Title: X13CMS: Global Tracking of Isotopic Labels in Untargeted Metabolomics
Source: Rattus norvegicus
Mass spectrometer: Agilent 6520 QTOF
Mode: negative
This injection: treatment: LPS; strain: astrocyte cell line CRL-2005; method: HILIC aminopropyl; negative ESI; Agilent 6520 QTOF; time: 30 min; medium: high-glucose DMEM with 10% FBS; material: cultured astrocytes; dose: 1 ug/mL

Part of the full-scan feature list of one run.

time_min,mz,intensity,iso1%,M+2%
16.92,1167.518,2.4e3,-,-
16.92,1393.004,2.2e3,-,-
16.93,1125.023,9.7e3,-,-
16.93,1031.004,6.7e3,-,-
16.93,1002.521,4.7e3,-,-
16.93,891.010,4.4e3,-,-
16.93,909.525,4.3e3,64,-
16.93,827.016,3.8e3,-,-
16.93,838.511,3.6e3,-,-
16.93,1137.005,3.2e3,-,-
16.93,1399.986,3.0e3,-,-
16.93,1348.482,2.7e3,117,-
16.93,1441.982,2.6e3,-,-
16.93,1006.986,2.4e3,-,-
16.93,1360.996,2.2e3,-,-
16.93,828.033,2.2e3,-,-
16.95,1072.007,6.4e3,-,-
16.95,1031.506,4.1e3,-,-
16.95,1329.998,3.5e3,-,-
16.95,1294.987,2.9e3,-,-
16.95,1377.987,2.7e3,-,-
16.95,1278.517,2.7e3,-,-
16.95,1534.998,2.4e3,-,-
16.96,1066.997,8.2e3,-,-
16.96,1276.995,4.0e3,-,-
16.96,991.517,3.8e3,-,-
16.96,1309.001,2.4e3,102,-
16.96,1318.513,2.3e3,103,-
16.96,1325.993,2.3e3,-,-
16.96,1401.996,2.2e3,-,-
16.96,966.975,2.2e3,-,-
16.96,1239.004,2.2e3,102,-
16.98,920.521,5.0e3,-,-
16.98,827.520,4.1e3,-,-
16.98,973.007,3.8e3,-,-
16.98,998.008,2.8e3,-,-
16.98,1024.020,2.8e3,-,-
16.98,941.027,2.7e3,-,-
16.98,1269.995,2.5e3,-,-
16.98,1055.512,2.4e3,-,-
16.98,1064.012,2.3e3,-,-
17.00,1154.004,4.7e3,-,-
17.00,1043.519,4.5e3,-,-
17.00,897.499,4.0e3,70,-
17.00,1154.505,3.2e3,-,-
17.00,1166.518,3.1e3,-,-
17.00,1143.509,3.0e3,87,-
17.00,880.515,2.9e3,-,-
17.00,1237.520,2.9e3,93,-
17.00,1307.504,2.7e3,-,-
17.00,554.032,2.5e3,-,-
17.01,1207.017,6.4e3,53,-
17.01,940.049,5.8e3,-,-
17.01,1032.516,4.1e3,-,-
17.01,673.079,3.9e3,-,-
17.01,718.032,3.6e3,-,-
17.01,942.023,3.0e3,-,-
17.01,1156.014,2.6e3,-,-
17.01,951.027,2.6e3,-,-
17.01,1089.978,2.6e3,-,-
17.01,1271.984,2.5e3,-,-
17.01,1186.020,2.5e3,-,-
17.01,1049.500,2.5e3,-,-
17.03,449.057,4.5e3,-,-
17.03,1073.516,3.8e3,-,-
17.03,1068.001,3.2e3,-,-
17.03,911.510,2.7e3,-,-
17.03,733.510,2.5e3,-,-
17.03,891.511,2.5e3,-,-
17.03,1313.991,2.3e3,-,-
17.03,1421.992,2.3e3,-,-
17.04,837.079,4.1e3,-,-
17.04,1114.516,3.3e3,71,-
17.04,839.003,3.3e3,-,-
17.04,755.077,3.2e3,-,-
17.04,1300.994,3.1e3,-,-
17.04,1266.504,3.1e3,-,-
17.04,1248.518,3.0e3,-,-
17.04,778.043,2.9e3,-,-
17.04,941.040,2.7e3,-,-
17.04,1279.001,2.5e3,-,-
17.06,1044.026,5.8e3,-,-
17.06,797.503,3.7e3,-,-
17.06,1085.011,3.4e3,-,-
17.06,800.027,3.4e3,-,-
17.06,1249.003,3.4e3,-,-
17.06,367.055,3.1e3,-,-
17.06,1225.512,3.1e3,-,-
17.06,1033.023,3.0e3,-,-
17.06,962.516,2.9e3,-,-
17.06,1034.517,2.8e3,-,-
17.06,1296.999,2.7e3,82,-
17.06,1351.998,2.7e3,-,-
17.06,1023.029,2.7e3,-,-
17.06,983.020,2.5e3,-,-
17.06,745.511,2.5e3,-,-
17.06,1231.997,2.3e3,-,-
17.07,591.049,3.8e3,-,-
17.07,1371.006,3.4e3,-,-
17.07,1196.520,3.3e3,-,-
17.07,1290.004,3.2e3,-,-
17.07,858.498,2.9e3,-,-
17.07,588.007,2.8e3,-,-
17.07,1493.994,2.8e3,-,-
17.07,992.029,2.7e3,-,-
17.07,1486.994,2.2e3,-,-
17.09,950.517,4.2e3,-,-
17.09,1126.020,4.1e3,-,-
17.09,1020.500,3.8e3,-,-
17.09,882.026,3.7e3,-,-
17.09,774.509,3.3e3,-,-
17.09,1213.985,3.2e3,72,-
17.09,1481.992,2.5e3,-,-
17.09,1000.049,2.4e3,-,-
17.09,828.035,2.3e3,-,-
17.10,590.076,1.0e4,-,-
17.10,920.013,9.3e3,-,-
17.10,962.031,8.5e3,-,-
17.10,263.067,6.6e3,-,-
17.10,777.061,4.8e3,-,-
17.10,1022.040,4.4e3,-,-
17.10,938.509,4.0e3,56,-
17.10,979.500,3.8e3,-,-
17.10,1102.507,3.5e3,-,-
17.10,1085.517,2.3e3,-,-
17.10,1395.989,2.2e3,-,-
17.12,754.078,9.0e3,-,-
17.12,918.066,3.9e3,-,-
17.12,670.008,3.9e3,-,-
17.12,859.047,3.4e3,-,-
17.12,1155.524,3.0e3,-,-
17.12,1279.988,3.0e3,-,-
17.12,1330.996,3.0e3,-,-
17.12,731.989,3.0e3,-,-
17.12,1045.018,2.9e3,-,-
17.14,858.058,9.3e3,-,-
17.14,345.067,4.9e3,-,-
17.14,856.504,4.3e3,-,-
17.14,834.008,3.4e3,-,-
17.14,860.030,3.3e3,-,-
17.14,1090.492,2.7e3,-,-
17.14,1080.006,2.6e3,-,-
17.14,1064.010,2.4e3,101,-
17.14,1404.976,2.4e3,-,-
17.14,969.003,2.4e3,-,-
17.14,926.493,2.4e3,-,-
17.14,1412.997,2.3e3,-,-
17.14,1339.996,2.3e3,-,-
17.15,836.081,1.1e4,-,-
17.15,202.047,4.7e3,-,-
17.15,868.517,4.0e3,66,-
17.15,952.512,2.8e3,-,-
17.15,1244.002,2.6e3,-,-
17.15,921.517,2.5e3,-,-
17.15,238.024,2.5e3,-,-
17.15,1197.016,2.5e3,-,-
17.15,1383.004,2.4e3,-,-
17.17,979.997,3.8e3,-,-
17.17,815.509,3.7e3,67,-
17.17,1061.506,3.7e3,77,-
17.17,1046.026,3.5e3,-,-
17.17,916.005,3.2e3,-,-
17.17,1195.505,3.2e3,-,-
17.17,1106.013,2.8e3,-,-
17.17,1248.513,2.7e3,-,-
17.17,1309.997,2.4e3,-,-
17.17,1321.997,2.4e3,-,-
17.17,925.978,2.3e3,-,-
17.17,887.005,2.3e3,-,-
17.18,531.059,4.8e3,-,-
17.18,636.031,3.0e3,-,-
17.18,506.006,2.6e3,-,-
17.18,945.020,2.5e3,-,-
17.18,1188.006,2.5e3,-,-
17.18,1295.486,2.3e3,-,-
17.20,1108.013,3.3e3,-,-
17.20,786.518,3.0e3,-,-
17.20,1411.993,2.9e3,-,-
17.20,1225.997,2.8e3,89,-
17.20,1237.518,2.7e3,-,-
17.20,1281.995,2.6e3,-,-
17.20,932.513,2.3e3,-,-
17.21,1104.027,3.1e3,-,-
17.21,208.006,3.1e3,-,-
17.21,899.501,3.0e3,-,-
17.21,1003.512,2.7e3,88,-
17.21,880.512,2.6e3,-,-
17.21,1190.008,2.6e3,-,-
17.21,1400.993,2.6e3,-,-
17.21,1049.489,2.6e3,-,-
17.21,1284.985,2.5e3,-,-
17.21,1229.006,2.4e3,-,-
17.21,839.518,2.4e3,-,-
17.21,1290.994,2.3e3,-,-
17.23,862.024,1.1e4,-,-
17.23,962.508,3.1e3,-,-
17.23,1184.508,3.0e3,-,-
17.23,901.029,2.4e3,-,-
17.23,1051.493,2.4e3,-,-
17.23,1074.013,2.4e3,-,-
17.23,1375.987,2.3e3,-,-
17.25,921.004,3.7e3,-,-
17.25,1167.000,3.0e3,-,-
17.25,1044.513,2.8e3,-,-
17.25,1242.979,2.3e3,-,-
17.25,1389.989,2.3e3,-,-
17.26,1104.501,2.9e3,88,-
17.26,1010.487,2.6e3,-,-
17.26,1027.015,2.3e3,-,-
17.28,944.022,6.7e3,-,-
17.28,993.516,2.9e3,-,-
17.28,844.990,2.9e3,-,-
17.28,1382.985,2.6e3,-,-
17.28,1510.969,2.6e3,87,-
17.28,1311.000,2.5e3,-,-
17.28,1186.505,2.5e3,-,-
17.28,1412.984,2.4e3,-,-
17.28,1421.987,2.4e3,-,-
17.29,1084.011,6.5e3,-,-
17.29,781.025,4.8e3,-,-
17.29,1049.982,4.0e3,-,-
17.29,752.006,3.8e3,-,-
17.29,1022.503,3.4e3,81,-
17.29,1336.989,2.7e3,-,-
17.29,928.484,2.5e3,-,-
17.29,1090.981,2.5e3,-,-
17.29,973.509,2.4e3,-,-
17.29,1256.486,2.3e3,-,-
17.31,400.143,8.9e3,-,-
17.31,673.982,5.5e3,-,-
17.31,591.982,3.3e3,-,-
17.31,981.504,3.1e3,-,-
17.31,1219.002,3.1e3,-,-
17.31,427.987,2.9e3,-,-
17.31,1214.994,2.5e3,92,-
17.31,1481.980,2.4e3,-,-
17.31,921.995,2.4e3,-,-
17.31,1175.995,2.4e3,-,-
17.31,1298.991,2.3e3,-,-
17.32,1026.020,4.8e3,-,-
17.32,885.988,3.6e3,-,-
17.32,535.021,3.3e3,-,-
17.32,1131.985,3.3e3,-,-
17.32,1225.495,2.6e3,-,-
17.32,1353.979,2.4e3,-,-
17.32,1360.991,2.3e3,-,-
17.34,1063.502,3.1e3,-,-
17.34,1208.016,3.0e3,-,-
17.34,782.021,2.4e3,-,-
17.34,1055.509,2.3e3,-,-
17.34,744.495,2.3e3,-,-
17.35,1307.997,2.7e3,-,-
17.35,1257.984,2.7e3,-,-
17.35,1269.003,2.6e3,-,-
17.35,887.482,2.5e3,-,-
17.35,1406.966,2.4e3,-,-
17.35,843.973,2.4e3,-,-
17.35,36.967,2.3e3,-,-
17.35,1033.009,2.2e3,-,-
17.37,1230.993,3.8e3,-,-
17.37,940.501,3.2e3,-,-
17.37,1469.971,2.6e3,-,-
17.37,1227.498,2.5e3,-,-
17.37,1092.485,2.4e3,-,-
17.37,1105.001,2.3e3,-,-
17.37,921.506,2.2e3,-,-
17.39,838.005,8.2e3,-,-
17.39,803.983,3.3e3,-,-
17.39,863.023,3.2e3,-,-
17.39,1237.993,2.4e3,-,-
17.39,371.018,2.4e3,-,-
17.40,1166.008,5.0e3,-,-
17.40,821.996,4.4e3,-,-
17.40,1358.985,3.3e3,-,-
17.40,1375.957,2.8e3,-,-
17.40,1022.014,2.8e3,-,-
17.40,1400.972,2.5e3,-,-
17.40,1149.995,2.4e3,-,-
17.40,1310.977,2.4e3,-,-
17.42,721.986,2.5e3,-,-
17.42,1145.503,2.5e3,-,-
17.42,941.015,2.4e3,-,-
17.43,990.507,4.4e3,-,-
17.43,967.980,3.7e3,-,-
17.43,727.001,3.1e3,-,-
17.43,1224.484,3.0e3,-,-
17.43,509.989,3.0e3,-,-
17.43,801.977,2.6e3,-,-
17.43,1133.488,2.6e3,-,-
17.43,1359.490,2.3e3,-,-
17.43,1327.974,2.2e3,-,-
17.43,1273.984,2.2e3,-,-
17.43,1457.972,2.2e3,-,-
17.45,755.990,7.3e3,-,-
17.45,799.032,6.3e3,-,-
17.45,591.030,3.4e3,-,-
17.45,1084.996,3.2e3,-,-
17.45,969.488,2.8e3,-,-
17.45,453.020,2.8e3,-,-
17.45,185.075,2.6e3,-,-
17.45,1307.973,2.4e3,-,-
17.45,1416.968,2.3e3,-,-
17.45,1023.998,2.3e3,-,-
17.46,909.002,4.9e3,-,-
17.46,1003.010,3.5e3,-,-
17.46,1470.966,2.6e3,-,-
17.46,1351.962,2.3e3,-,-
17.46,1189.983,2.2e3,-,-
17.48,1113.996,4.1e3,-,-
17.48,1259.985,2.7e3,-,-
17.48,1295.472,2.7e3,-,-
17.48,981.494,2.6e3,-,-
17.48,1256.984,2.5e3,-,-
17.48,880.502,2.5e3,-,-
17.50,867.003,8.7e3,-,-
17.50,879.509,4.7e3,-,-
17.50,1223.979,4.4e3,-,-
17.50,1387.973,3.1e3,-,-
17.50,1248.984,2.7e3,-,-
17.50,1183.492,2.7e3,-,-
17.50,636.031,2.4e3,-,-
17.51,181.965,4.5e3,-,-
17.51,1051.485,2.4e3,-,-
17.51,926.486,2.4e3,-,-
17.51,1285.965,2.3e3,-,-
17.53,744.010,5.3e3,-,-
17.53,1208.002,3.1e3,-,-
17.53,940.007,3.1e3,-,-
17.53,1125.514,3.0e3,-,-
17.53,1359.985,2.9e3,-,-
17.53,1394.980,2.5e3,-,-
17.53,1103.997,2.3e3,-,-
17.53,208.069,2.2e3,-,-
17.54,881.020,4.3e3,-,-
17.54,1277.975,3.4e3,-,-
17.54,703.000,3.4e3,-,-
17.54,1312.982,3.2e3,-,-
17.56,991.001,4.5e3,-,-
17.56,890.989,3.5e3,-,-
17.56,1236.503,2.9e3,-,-
17.56,1044.996,2.7e3,-,-
17.56,1348.484,2.3e3,-,-
17.56,1464.965,2.2e3,-,-
17.57,1195.994,3.7e3,-,-
17.57,1060.487,3.5e3,-,-
17.57,1218.975,2.9e3,-,-
17.57,1281.971,2.7e3,-,-
17.57,669.997,2.6e3,-,-
17.57,1284.968,2.6e3,-,-
17.57,756.492,2.4e3,-,-
17.59,1113.001,5.6e3,-,-
17.59,1032.000,4.7e3,-,-
17.59,1054.989,3.5e3,-,-
17.59,1429.976,3.2e3,-,-
17.59,1067.992,3.1e3,-,-
17.59,732.978,3.0e3,-,-
17.59,1499.960,2.4e3,-,-
17.59,1199.973,2.3e3,-,-
17.59,1187.975,2.2e3,-,-
17.61,564.146,5.7e3,-,-
17.61,1072.505,4.2e3,-,-
17.61,1224.982,3.9e3,62,-
17.61,838.996,3.7e3,-,-
17.61,1511.959,2.5e3,-,-
17.61,1061.987,2.4e3,-,-
17.61,1231.964,2.3e3,-,-
17.62,1305.979,3.8e3,96,-
17.62,1154.997,3.4e3,-,-
17.62,1266.970,3.0e3,-,-
17.62,1184.490,2.9e3,126,-
17.62,1225.962,2.5e3,-,-
17.62,1457.952,2.5e3,106,-
17.62,1248.503,2.3e3,-,-
17.62,953.967,2.3e3,-,-
17.64,949.004,7.8e3,59,-
17.64,744.002,5.1e3,-,-
17.64,1293.963,3.5e3,-,-
17.64,1026.002,3.2e3,-,-
17.64,756.990,2.9e3,-,-
17.64,1289.973,2.8e3,-,-
17.64,1417.956,2.8e3,-,-
17.64,427.994,2.4e3,-,-
17.64,1237.973,2.2e3,-,-
17.65,908.505,4.8e3,-,-
17.65,1170.964,3.6e3,-,-
17.65,1388.974,3.1e3,-,-
17.65,1131.481,2.6e3,-,-
17.65,1476.954,2.4e3,-,-
17.65,1143.970,2.3e3,-,-
17.65,1249.970,2.3e3,-,-
17.65,1107.987,2.2e3,-,-
17.65,1347.502,2.2e3,-,-
17.67,1182.988,7.4e3,-,-
17.67,1264.985,5.9e3,81,-
17.67,591.019,4.3e3,-,-
17.67,1101.490,3.7e3,188,-
17.67,1129.989,3.5e3,-,-
17.67,1236.992,3.2e3,-,-
17.67,858.016,3.0e3,-,-
17.67,1334.971,2.9e3,-,-
